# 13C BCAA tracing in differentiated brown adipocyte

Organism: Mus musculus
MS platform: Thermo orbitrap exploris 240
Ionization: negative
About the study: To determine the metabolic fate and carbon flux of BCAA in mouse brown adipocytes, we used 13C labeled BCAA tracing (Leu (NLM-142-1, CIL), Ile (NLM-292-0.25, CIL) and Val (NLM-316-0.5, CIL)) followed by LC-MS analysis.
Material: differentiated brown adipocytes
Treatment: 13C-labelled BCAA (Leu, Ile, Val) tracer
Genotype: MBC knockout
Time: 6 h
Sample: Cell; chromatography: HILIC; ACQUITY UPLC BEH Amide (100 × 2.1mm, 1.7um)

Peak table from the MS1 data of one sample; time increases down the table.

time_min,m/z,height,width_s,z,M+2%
0.31,201.0712,1.1e5,7,-,-
0.47,217.0659,7.3e4,6,-,-
0.53,87.0087,5.5e5,1,-,-
0.53,293.1798,5.3e5,1,-,-
0.53,215.0328,4.9e5,1,-,-
0.53,114.9363,4.4e5,1,-,-
0.53,305.0820,4.1e5,1,-,-
0.53,213.0557,4.0e5,1,-,-
0.53,241.2174,3.0e5,1,-,-
0.53,124.0074,2.5e5,1,-,-
0.53,182.0095,2.2e5,1,-,-
0.53,155.8741,2.2e5,1,-,-
0.53,269.2486,2.1e5,1,-,-
0.53,435.2961,1.8e5,1,-,-
0.53,134.0472,1.7e5,4,-,-
0.53,132.8679,1.3e5,1,-,-
0.53,98.0247,1.3e5,4,-,-
0.53,181.0255,1.0e5,2,-,-
0.53,114.0197,8.4e4,1,-,-
0.54,227.9973,9.6e5,2,-,-
0.54,397.2262,8.3e5,1,1,-
0.54,337.2363,7.8e5,1,1,-
0.54,365.2669,6.5e5,1,1,-
0.54,424.1772,6.0e5,2,1,-
0.54,187.0070,5.7e5,1,-,-
0.54,465.2890,5.4e5,1,-,-
0.54,179.0560,5.4e5,1,-,-
0.54,172.9913,5.3e5,1,-,-
0.54,156.9908,5.2e5,11,-,-
0.54,126.9051,4.6e5,4,-,-
0.54,353.1998,4.6e5,1,-,-
0.54,221.0489,4.5e5,3,-,-
0.54,279.1636,4.4e5,1,-,-
0.54,281.2487,3.9e5,1,-,-
0.54,314.9387,3.7e5,2,-,-
0.54,411.2418,3.7e5,1,-,-
0.54,181.0540,3.6e5,2,-,-
0.54,88.0040,3.1e5,3,-,-
0.54,309.1745,3.0e5,1,-,-
0.54,239.0773,2.9e5,4,-,-
0.54,117.9287,2.8e5,8,-,-
0.54,223.0202,2.7e5,17,-,-
0.54,279.1271,2.7e5,1,-,-
0.54,425.2577,2.6e5,1,-,-
0.54,252.0735,2.6e5,1,-,-
0.54,337.2059,2.3e5,1,-,-
0.54,310.9021,2.3e5,4,-,-
0.54,208.9405,2.1e5,3,-,-
0.54,367.3574,2.0e5,1,-,-
0.54,251.1288,1.8e5,2,-,-
0.54,286.1351,1.8e5,1,-,-
0.54,253.2173,1.8e5,1,-,-
0.54,367.2157,1.6e5,1,-,-
0.54,381.2311,1.6e5,1,-,-
0.54,337.1327,1.6e5,1,-,-
0.54,367.2305,1.5e5,1,-,-
0.54,239.0675,1.5e5,4,-,-
0.54,72.9931,1.4e5,22,-,-
0.54,397.1579,1.4e5,1,-,-
0.54,292.8914,1.3e5,6,-,-
0.54,239.9701,1.3e5,4,-,-
0.54,114.9342,1.3e5,10,-,-
0.54,79.9567,1.3e5,4,-,-
0.54,368.2411,1.1e5,3,-,-
0.54,395.3893,1.0e5,2,-,-
0.54,377.2362,9.8e4,1,-,-
0.54,253.0831,8.9e4,1,-,-
0.54,269.2124,6.8e4,1,-,-
0.54,115.0765,6.4e4,2,-,-
0.54,213.9638,6.8e5,3,-,-
0.54,455.2683,3.9e5,1,-,-
0.54,316.9362,3.4e5,2,-,-
0.54,158.9391,3.3e5,5,-,-
0.54,469.2840,2.9e5,1,-,-
0.54,161.9136,2.8e5,6,-,-
0.54,226.0181,2.5e5,3,-,-
0.54,383.1425,2.3e5,3,-,-
0.54,160.9566,2.2e5,3,-,-
0.54,505.2474,2.0e5,2,-,-
0.54,437.1765,1.7e5,2,-,-
0.54,111.9472,1.6e5,13,-,-
0.54,495.1396,1.4e5,3,-,-
0.54,305.0236,1.3e5,4,-,-
0.54,84.8008,1.1e5,1,-,-
0.54,603.4066,1.1e5,1,-,-
0.54,617.4225,9.4e4,2,-,-
0.54,172.0252,8.8e4,1,-,-
0.54,155.9608,7.9e4,4,-,-
0.54,135.9710,6.4e4,10,-,-
0.54,441.2526,6.2e5,2,-,-
0.54,673.3578,5.3e5,2,1,-
0.54,665.3915,4.9e5,2,-,-
0.54,305.1759,4.5e5,2,-,-
0.54,423.1609,4.4e5,3,-,-
0.54,258.1218,3.3e5,1,-,-
0.54,417.2102,3.1e5,2,-,-
0.54,81.2967,3.0e5,2,-,-
0.54,687.3735,2.8e5,2,-,-
0.54,426.1355,2.5e5,4,-,-
0.54,116.0354,1.8e5,13,-,-
0.54,200.9864,1.6e5,5,-,-
0.54,481.2990,1.4e5,3,-,-
0.54,96.9601,1.3e5,9,-,-
0.54,162.9536,1.2e5,3,-,-
0.54,78.9189,1.2e5,12,-,-
0.55,651.3760,1.0e6,2,1,-
0.55,183.0118,9.1e5,3,-,-
0.55,659.3420,8.7e5,2,1,-
0.55,212.0023,8.0e5,2,-,-
0.55,167.0381,3.8e5,4,-,-
0.55,409.1453,3.6e5,2,-,-
0.55,489.1904,2.9e5,2,-,-
0.55,425.1094,2.6e5,2,-,-
0.55,281.5612,2.6e5,2,-,-
0.55,77.7929,2.3e5,3,-,-
0.55,137.9406,2.2e5,13,-,-
0.55,475.1747,2.2e5,2,-,-
0.55,221.0126,2.1e5,4,-,-
0.55,186.0773,1.8e5,5,-,-
0.55,183.0088,1.5e5,2,-,-
0.55,154.0371,1.1e5,2,-,-
0.55,306.1018,1.0e5,5,-,-
0.55,481.1237,8.4e4,2,-,-
0.55,385.1389,7.3e4,3,-,-
0.56,623.3447,1.0e6,3,-,-
0.56,277.1447,5.4e5,2,-,-
0.56,645.3266,5.0e5,2,-,-
0.56,467.3047,4.0e5,2,-,-
0.56,182.9886,2.3e5,5,-,-
0.56,412.1200,2.1e5,3,-,-
0.56,75.0088,2.0e5,13,-,-
0.56,198.0046,1.3e5,4,-,-
0.56,239.0594,1.3e5,3,-,-
0.56,129.0306,1.3e5,13,-,-
0.56,136.8917,1.2e5,3,-,-
0.56,210.9500,8.5e4,4,-,-
0.56,209.9330,8.3e4,4,-,-
0.56,129.0558,7.3e4,5,-,-
0.58,323.1689,9.0e5,5,-,-
0.58,382.1302,7.4e5,3,-,-
0.58,283.1376,6.6e5,3,-,-
0.58,337.1846,6.6e5,4,1,-
0.58,73.0295,5.2e5,28,-,-
0.58,153.0228,3.6e5,3,-,-
0.58,179.0381,3.0e5,5,-,-
0.58,156.9985,1.2e5,10,-,-
0.59,285.0441,9.5e5,5,-,-
0.59,203.0022,7.8e5,5,-,-
0.59,617.0800,7.3e5,3,-,-
0.59,126.9530,4.0e5,5,-,-
0.59,494.4085,2.4e5,4,-,-
0.59,156.0014,1.8e5,19,-,-
0.59,210.9997,8.6e4,6,-,-
0.61,295.1375,9.9e5,3,-,-
0.61,793.4036,6.6e5,3,-,-
0.61,149.0096,6.3e5,3,-,-
0.61,497.0927,5.6e5,4,-,-
0.61,493.4052,4.3e5,4,-,-
0.61,635.0909,3.0e5,3,1,-
0.61,202.0975,2.0e5,11,-,-
0.61,265.0752,1.8e5,14,-,-
0.61,202.0577,1.7e5,13,-,-
0.62,91.0211,2.2e5,6,-,-
0.62,212.0751,1.0e5,17,-,-
0.63,203.0856,9.2e5,7,-,-
0.63,299.0266,8.2e5,4,-,-
0.63,221.1548,7.9e5,3,-,-
0.63,130.9442,7.8e5,7,-,-
0.63,126.9957,6.8e5,3,-,-
0.63,251.0597,6.4e5,3,-,-
0.63,225.1497,6.0e5,3,-,-
0.63,232.9248,5.5e5,5,-,-
0.63,242.0562,3.7e5,3,-,-
0.63,114.9948,2.8e5,10,-,-
0.63,300.0259,2.4e5,4,-,-
0.63,180.0302,2.3e5,3,-,-
0.63,197.1549,2.1e5,4,-,-
0.63,257.1396,2.1e5,8,-,-
0.63,181.9917,1.5e5,5,-,-
0.63,185.0820,1.3e5,9,-,-
0.63,136.1075,1.2e5,18,-,-
0.63,165.0193,1.0e5,10,-,-
0.63,201.0071,9.5e4,4,-,-
0.65,172.9579,7.9e5,5,-,-
0.65,254.9612,5.3e5,4,-,-
0.65,314.9280,4.4e5,4,-,-
0.65,113.9914,4.3e5,9,-,-
0.65,235.0647,3.0e5,10,-,-
0.65,188.9863,2.2e5,5,-,-
0.65,166.0147,2.1e5,7,-,-
0.65,437.0401,2.0e5,3,-,-
0.65,79.9573,1.9e5,20,-,-
0.65,232.9792,1.9e5,4,-,-
0.65,149.9946,1.8e5,20,-,-
0.65,154.9475,1.6e5,4,-,-
0.65,292.9460,1.4e5,9,-,-
0.65,138.9707,1.3e5,13,-,-
0.65,336.9645,1.3e5,3,-,-
0.65,396.9307,1.0e5,5,-,-
0.65,196.9942,8.1e4,6,-,-
0.66,169.0870,1.0e6,3,-,-
0.66,499.3279,4.7e5,3,-,-
0.66,84.9512,2.9e5,5,-,-
0.66,133.0659,1.5e5,4,-,-
0.66,100.9336,1.3e5,8,-,-
0.68,135.9452,4.9e5,7,-,-
0.68,246.0079,3.8e5,5,-,-
0.68,237.1497,3.6e5,5,-,-
0.68,155.0615,2.6e5,3,-,-
0.68,200.0467,2.5e5,4,-,-
0.68,167.9317,9.4e4,5,-,-
0.69,144.0455,7.6e5,3,-,-
0.69,130.9442,7.4e5,4,-,-
0.69,115.9208,6.2e5,10,-,-
0.69,149.0096,5.7e5,3,-,-
0.69,131.9444,1.0e5,14,-,-
0.69,203.0325,8.3e4,15,-,-
0.71,207.0121,9.6e5,2,-,-
0.71,267.1272,7.3e5,3,-,-
0.71,193.0871,4.6e5,5,-,-
0.71,98.0248,2.3e5,3,-,-
0.71,183.1028,1.8e5,3,-,-
0.72,197.1549,9.9e5,3,-,-
0.72,277.1809,8.7e5,3,-,-
0.72,177.0406,7.6e5,4,-,-
0.72,180.9199,7.3e5,3,-,-
0.72,269.2124,6.9e5,3,-,-
0.72,80.9651,6.7e5,3,-,-
0.72,269.1395,6.6e5,3,-,-
0.72,349.2048,6.2e5,3,-,-
0.72,340.2101,5.8e5,3,-,-
0.72,267.0909,5.5e5,3,-,-
0.72,373.2956,5.3e5,3,-,-
0.72,155.9774,4.6e5,3,-,-
0.72,202.0901,4.1e5,10,-,-
0.72,393.2675,3.5e5,5,-,-
0.72,271.2282,3.1e5,4,-,-
0.72,183.1390,3.1e5,3,-,-
0.72,235.1817,3.0e5,4,-,-
0.72,157.0870,1.9e5,4,-,-
0.72,227.1654,1.9e5,3,-,-
0.72,215.0926,1.7e5,3,-,-
0.72,143.0714,1.4e5,4,-,-
0.72,153.0923,1.3e5,4,-,-
0.74,375.1786,9.2e5,3,-,-
0.74,221.1547,7.8e5,4,-,-
0.74,378.1531,6.1e5,3,-,-
0.74,307.1765,3.3e5,3,-,-
0.74,169.1234,2.7e5,6,-,-
0.74,203.0229,2.1e5,4,-,-
0.74,235.9738,1.9e5,7,-,-
0.74,116.9725,1.8e5,14,-,-
0.74,136.8917,7.0e4,9,-,-
0.74,161.0455,6.4e4,10,-,-
0.75,244.8973,8.6e5,3,-,-
0.75,225.9267,7.6e5,5,-,-
0.75,143.9915,6.8e5,4,-,-
0.75,229.1446,6.7e5,5,-,-
0.75,243.8994,5.1e5,3,-,-
0.75,332.8954,4.7e5,6,-,-
0.75,203.9624,3.0e5,10,-,-
0.75,217.0541,2.1e5,5,-,-
0.75,245.8949,1.9e5,3,-,-
0.75,502.8504,1.6e5,3,-,-
0.75,193.0508,1.4e5,3,-,-
0.75,148.9702,1.2e5,10,-,-
0.77,162.9399,4.9e5,5,-,-
0.77,124.9841,2.5e5,9,-,-
0.77,284.9705,2.3e5,5,-,-
0.77,247.9175,2.1e5,3,-,-
0.77,182.9969,2.0e5,9,-,-
0.77,169.0174,1.9e5,5,-,-
0.77,242.1011,1.6e5,3,-,-
0.77,286.9676,1.4e5,5,-,-
0.77,289.9420,1.1e5,6,-,-
0.77,255.1006,9.1e4,3,-,-
0.77,165.9897,8.4e4,7,-,-
0.77,289.9590,7.5e4,5,-,-
0.77,352.9919,7.0e4,6,-,-
0.78,163.0401,9.0e5,9,1,-
0.78,253.1115,5.3e5,5,-,-
0.78,287.9450,2.0e5,5,-,-
0.78,119.0171,1.9e5,24,-,-
0.78,205.9595,1.7e5,9,-,-
0.78,252.1164,1.4e5,10,-,-
0.78,162.9714,1.3e5,5,-,-
0.78,355.0103,1.1e5,6,-,-
0.78,357.0072,1.0e5,5,-,-
0.78,156.0052,7.2e4,8,-,-
0.78,167.1077,7.0e4,8,-,-
0.78,209.0455,6.7e4,5,-,-
0.79,204.9812,9.8e5,6,1,-
0.79,206.9613,8.8e5,9,1,-
0.79,126.9360,2.5e5,5,-,-
0.79,299.0822,2.0e5,9,-,-
0.79,292.0151,1.7e5,7,-,-
0.79,225.1108,1.5e5,8,-,-
0.79,294.0122,1.3e5,4,-,-
0.79,248.0801,1.1e5,17,-,-
0.79,315.1887,1.0e5,6,-,-
0.79,260.9259,7.2e4,5,-,-
0.79,262.9230,7.2e4,6,-,-
0.81,211.0588,2.1e5,14,-,-
0.81,128.9330,1.5e5,10,-,-
0.81,361.0319,1.0e5,10,-,-
0.81,363.0291,9.8e4,5,-,-
0.81,196.9775,9.0e4,4,-,-
0.81,92.9280,8.9e4,9,-,-
0.81,130.9573,8.5e4,20,-,-
0.81,228.0336,8.5e4,8,-,-
0.81,175.0683,7.4e4,4,-,-
0.82,137.0801,9.2e5,4,-,-
0.82,144.9617,7.6e5,4,-,-
0.82,130.0592,6.8e5,5,-,-
0.82,233.0530,3.2e5,14,-,-
0.82,276.0297,6.2e4,7,-,-
0.84,231.0638,2.7e5,16,-,-
0.84,130.0138,2.2e5,21,-,-
0.84,214.0333,1.5e5,12,-,-
0.84,216.0756,1.2e5,15,-,-
0.85,236.0275,3.3e5,14,-,-
0.85,195.0317,2.6e5,10,-,-
0.85,121.9441,2.0e5,62,-,-
0.85,263.1290,1.8e5,10,-,-
0.85,378.1182,1.8e5,11,-,-
0.85,209.0086,1.5e5,10,-,-
0.85,305.0312,1.3e5,13,-,-
0.85,375.1437,1.0e5,7,-,-
0.85,129.0525,1.0e5,7,-,-
0.85,286.1242,9.9e4,5,-,-
0.85,233.9730,8.7e4,6,-,-
0.85,482.2947,8.6e4,10,-,-
0.85,135.1170,8.0e4,12,-,-
0.85,88.0404,7.8e4,11,-,-
0.85,97.0044,7.8e4,10,-,-
0.87,116.9286,8.5e5,30,-,-
0.87,193.0345,7.7e5,13,-,-
0.87,112.0040,2.3e5,4,-,-
0.87,292.1377,2.3e5,11,-,-
0.87,413.2980,2.1e5,5,-,-
0.87,269.2487,1.4e5,7,-,-
0.87,278.0122,1.3e5,14,-,-
0.87,213.1498,1.1e5,9,-,-
0.87,135.0519,8.9e4,12,-,-
0.87,296.9689,8.1e4,7,-,-
0.87,416.0219,7.1e4,13,-,-
0.87,94.9251,6.9e4,8,-,-
0.87,118.0146,6.8e4,6,-,-
0.87,305.8764,6.5e4,10,-,-
0.88,115.0037,8.1e5,3,-,-
0.88,106.0776,4.8e5,19,-,-
0.88,309.1151,3.5e5,14,-,-
0.88,287.1210,3.3e5,11,-,-
0.88,187.0423,3.2e5,31,-,-
0.88,273.1108,1.6e5,15,-,-
0.88,317.2509,9.3e4,6,-,-
0.88,149.0245,9.0e4,11,-,-
0.88,215.0380,8.7e4,7,-,-
0.88,303.0951,6.6e4,12,-,-
0.88,84.0091,6.6e4,10,-,-
0.89,241.2175,5.9e5,4,1,-
0.89,451.2061,1.8e5,11,-,-
0.89,134.0763,1.0e5,7,-,-
0.89,219.0502,1.0e5,10,-,-
0.91,225.1861,4.1e5,3,-,-
0.91,113.9914,3.0e5,12,-,-
0.91,323.1900,1.9e5,4,-,-
0.91,127.0151,6.8e4,10,-,-
0.92,213.1860,4.5e5,4,-,-
0.92,71.0139,3.6e5,4,-,-
0.92,135.0836,3.5e5,6,-,-
0.92,158.9391,1.9e5,51,-,-
0.92,94.0047,1.8e5,16,-,-
0.92,202.0660,1.8e5,9,-,-
0.92,202.0544,1.4e5,4,-,-
0.94,112.9551,7.4e5,4,-,-
0.94,179.9891,7.0e5,74,-,-
0.94,135.0707,5.2e5,14,-,-
0.94,135.9451,5.1e5,23,-,-
0.94,206.9969,3.9e5,13,-,-
0.94,148.0404,3.7e5,26,-,-
0.94,95.9523,2.2e5,4,-,-
0.94,134.0741,2.1e5,9,-,-
0.94,173.0721,1.5e5,5,-,-
0.94,213.0155,1.3e5,6,-,-
0.94,184.9381,1.1e5,11,-,-
0.94,121.0886,1.1e5,39,-,-
0.94,97.0408,7.6e4,17,-,-
0.94,93.0094,6.7e4,13,-,-
0.94,118.9926,6.7e4,16,-,-
0.94,118.0048,6.6e4,16,-,-
0.95,185.1547,7.6e5,3,-,-
0.95,203.0742,6.1e5,5,-,-
0.95,133.0692,4.1e5,16,-,-
0.95,112.0041,3.4e5,10,-,-
0.95,205.0719,1.9e5,3,-,-
0.95,127.0038,1.6e5,10,-,-
0.95,308.0625,1.1e5,10,-,-
0.95,239.0958,1.1e5,11,-,-
0.95,194.0569,9.0e4,8,-,-
